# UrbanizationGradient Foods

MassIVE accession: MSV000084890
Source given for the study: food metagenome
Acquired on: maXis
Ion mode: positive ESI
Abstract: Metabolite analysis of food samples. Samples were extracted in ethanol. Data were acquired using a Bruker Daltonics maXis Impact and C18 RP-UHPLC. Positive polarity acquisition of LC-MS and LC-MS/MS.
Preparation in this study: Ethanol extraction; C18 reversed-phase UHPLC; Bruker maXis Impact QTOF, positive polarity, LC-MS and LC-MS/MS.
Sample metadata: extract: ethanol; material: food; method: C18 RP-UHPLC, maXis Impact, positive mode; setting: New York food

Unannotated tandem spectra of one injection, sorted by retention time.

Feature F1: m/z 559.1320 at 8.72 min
225.0482 10
287.0039 6
301.0609 14
301.2041 5
302.0594 7
355.0714 7
357.0684 14
559.1295 100

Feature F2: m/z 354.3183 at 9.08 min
61.0132 5
86.0966 5
125.0011 20
184.0738 100
185.0771 3
264.2695 65
265.2729 16
313.2923 2

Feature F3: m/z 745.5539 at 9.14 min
95.0864 2
97.1014 2
125.0011 2
184.0733 100
185.0792 4
265.2553 3
266.2867 2
279.2693 8
339.2854 3
364.2625 6
385.2745 46
386.2798 10
601.5076 4
603.5339 30
604.5371 15
605.5474 7
607.5052 6
608.5108 2
743.6091 2

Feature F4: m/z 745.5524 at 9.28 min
86.0981 2
121.1020 2
135.1175 3
184.0739 100
185.0744 4
186.0781 2
204.0850 2
264.2696 3
265.2523 3
279.2694 4
364.2627 4
385.2734 20
386.2802 5
601.5144 5
603.5331 44
604.5359 14
605.5472 3

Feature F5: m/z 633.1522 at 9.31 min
149.0473 2
167.0607 2
223.0657 6
224.0645 4
225.0541 6
227.0426 3
281.0529 2
283.0460 1
285.0121 3
286.0105 2
287.0066 3
298.0874 1
299.0622 6
300.0602 4
301.0618 5
355.0710 9
356.0703 8
357.0670 18
358.0734 5
359.0294 2
359.0589 2
360.0325 3
361.0261 4
371.1061 2
372.0981 2
373.0909 2
431.0844 2
633.1500 100

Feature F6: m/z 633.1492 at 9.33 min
150.0422 2
223.0603 6
224.0681 3
225.0481 6
227.0405 2
267.9966 2
268.9953 2
283.0502 2
285.0103 8
286.0111 3
287.0074 6
299.0645 9
300.0588 4
301.0611 9
302.0609 3
343.0148 2
355.0733 10
356.0691 10
357.0682 19
358.0692 5
359.0286 5
359.0664 2
360.0317 4
361.0309 4
371.0981 2
372.1032 2
373.1006 4
633.1516 100

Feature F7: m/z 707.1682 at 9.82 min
86.0977 2
167.0547 3
184.0734 57
185.0775 4
223.0637 8
224.0676 2
225.0594 4
227.0422 2
281.0510 2
285.0098 4
286.0105 4
287.0089 3
299.0651 9
300.0623 5
301.0582 4
355.0706 10
356.0702 9
357.0679 14
358.0701 4
359.0297 4
360.0293 3
361.0285 6
362.0280 2
371.1031 2
373.0900 2
431.0891 4
432.0888 2
707.1683 100

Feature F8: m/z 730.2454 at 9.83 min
125.0006 5
184.0739 100
185.0754 8
339.2870 6
591.5386 5
727.4619 18
727.9772 13
728.4877 5

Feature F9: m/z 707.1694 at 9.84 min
125.0009 3
184.0739 100
185.0763 10
223.0639 3
225.0593 4
285.0080 2
301.0614 2
355.0721 5
356.0738 4
357.0679 6
359.0224 3
371.1017 2
707.1691 46

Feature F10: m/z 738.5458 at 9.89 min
95.0861 5
184.0744 29
306.2828 6
313.2737 10
389.3124 5
597.4843 5
599.5001 18
600.5073 6
601.5223 88
602.5188 16
603.5308 6
738.5524 100

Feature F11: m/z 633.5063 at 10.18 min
183.1702 3
211.2070 4
355.2850 12
356.2859 3
377.2641 9
383.3188 9
384.3165 3
405.2969 5
406.3045 3
523.4700 10
524.4713 7
545.4569 3
633.5051 100

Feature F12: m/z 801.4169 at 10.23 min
146.9834 3
184.0746 32
195.0901 9
355.2842 9
377.2685 8
383.3192 3
387.2905 3
405.2979 5
489.2307 3
521.3160 4
523.4669 8
545.4523 3
621.4694 3
633.5071 100
634.5089 59
635.5150 6
659.5241 8
755.5104 6
756.5038 5
798.5436 6
799.5374 23

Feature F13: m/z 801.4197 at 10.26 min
120.9666 2
146.9845 2
184.0749 18
195.0879 4
355.2825 7
383.3170 4
489.2530 2
523.4694 5
524.4771 3
545.4417 4
599.4999 2
621.4876 5
633.5075 100
634.5090 42
635.5186 14
659.5237 5
660.5237 2
745.4750 2
755.5063 2
798.5369 3
799.5367 16

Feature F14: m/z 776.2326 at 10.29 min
149.0449 6
167.0565 6
184.0741 13
223.0641 35
224.0634 8
225.0435 12
281.0510 11
285.0092 20
297.0829 11
299.0620 43
300.0607 11
301.0627 7
341.0182 10
355.0703 100
356.0711 31
357.0674 19
359.0284 44
360.0282 9
361.0244 8
371.1024 28
372.1041 15
373.0946 7
387.2892 19
388.2945 6
429.0876 19
430.0873 8
445.1215 9
633.5063 8

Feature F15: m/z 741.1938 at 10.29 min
73.0480 8
147.0666 7
149.0456 28
167.0551 29
184.0729 32
221.0841 12
225.0428 18
239.0934 30
240.0971 11
281.0520 19
282.0501 5
285.0098 16
299.0613 100
300.0633 24
301.0609 9
341.0178 9
344.9769 14
355.0702 17
356.0758 7
359.0292 51
360.0282 22
361.0264 13
361.2763 9
415.0377 27
416.0370 9
417.0368 7
429.0858 12
601.5249 10

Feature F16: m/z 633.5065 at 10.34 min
95.0871 1
97.1022 1
151.1485 1
211.2048 4
239.2402 3
327.2599 1
355.2834 15
356.2855 4
357.2877 2
377.2654 10
378.2700 3
383.3167 8
384.3182 3
385.3196 1
405.2937 6
406.2999 1
523.4743 14
524.4766 5
545.4518 4
546.4514 2
633.5063 100

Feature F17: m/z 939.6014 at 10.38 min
314.2820 2
633.4970 5
634.5174 2
659.3605 3
659.5173 2
683.3577 3
804.5482 3
939.6044 100

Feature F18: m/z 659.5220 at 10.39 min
355.2869 12
377.2664 3
383.3128 6
403.2791 3
409.3309 8
410.3351 3
431.3114 4
432.3157 2
549.4871 9
550.4843 3
571.4708 7
659.5203 100

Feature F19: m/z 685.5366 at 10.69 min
383.3187 10
405.2920 5
407.3160 7
429.2944 4
430.2917 3
575.5067 6
576.5065 3
597.4850 5
619.5261 4
683.4554 6
685.5379 100

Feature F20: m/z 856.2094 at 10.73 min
149.0435 4
223.0636 12
224.0641 5
225.0454 7
285.0062 7
287.0026 5
299.0617 14
300.0660 7
301.0604 12
355.0698 24
356.0699 24
357.0690 27
358.0688 15
359.0261 8
360.0311 9
361.0262 13
362.0260 4
371.0992 7
372.1014 11
373.1000 13
374.0944 4
429.0915 4
430.0842 6
431.0849 9
432.0793 5
685.5403 26
686.5393 16
856.2080 100

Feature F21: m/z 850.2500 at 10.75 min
149.0423 8
167.0538 7
223.0629 27
224.0647 6
225.0425 11
281.0506 10
285.0069 19
287.0074 5
297.0823 9
299.0644 34
300.0606 12
301.0576 8
355.0696 100
356.0691 32
357.0671 26
358.0653 6
359.0277 38
360.0287 17
361.0233 9
371.1014 38
372.1031 12
373.0884 10
429.0877 22
430.0880 8
431.0878 7
445.1175 16
685.5400 32
686.5440 7

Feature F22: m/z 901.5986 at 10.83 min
87.0449 3
206.1443 2
305.9817 10
533.3287 2
591.3716 3
649.4185 2
707.4702 3
765.4935 4
879.0955 2
901.5951 100

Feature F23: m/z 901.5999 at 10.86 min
305.9801 9
417.2406 3
649.4181 4
813.5398 3
901.5936 100

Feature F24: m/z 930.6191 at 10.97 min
649.4142 5
930.6177 100

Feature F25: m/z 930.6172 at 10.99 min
87.0450 2
475.2900 2
533.3346 2
591.3646 2
649.4139 3
928.1554 2
930.6170 100

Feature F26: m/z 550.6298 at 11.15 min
298.3449 5
550.6285 100

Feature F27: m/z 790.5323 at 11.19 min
120.9669 23
125.0006 6
145.9969 11
164.0085 78
184.0756 40
203.1788 9
341.3066 15
342.3090 5
443.2543 8
463.2237 7
619.5189 6
627.5338 34
628.5382 17
648.5419 5
649.5175 100
650.5215 35
651.5270 14
667.5238 7
668.5287 5
747.4930 48
748.4962 17
790.5306 67

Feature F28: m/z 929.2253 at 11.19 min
223.0645 16
225.0587 5
281.0516 7
282.0493 6
285.0105 5
297.0819 8
299.0618 19
300.0639 12
301.0634 8
342.0214 5
355.0697 58
356.0707 42
357.0672 29
358.0669 13
359.0284 22
360.0329 13
361.0270 14
371.1003 23
372.1035 12
373.0983 11
374.0958 5
429.0887 17
430.0949 11
431.0904 11
432.0826 5
446.1121 8
447.1173 10
929.2286 100

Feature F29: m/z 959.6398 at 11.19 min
164.0095 3
229.1394 3
591.3721 3
649.5321 5
790.5375 12
791.5351 6
792.5369 5
823.5315 3
901.7300 7
902.7333 3
959.6392 100

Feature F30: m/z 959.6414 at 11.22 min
417.2576 4
790.5290 8
791.5311 8
901.7200 7
959.6363 100
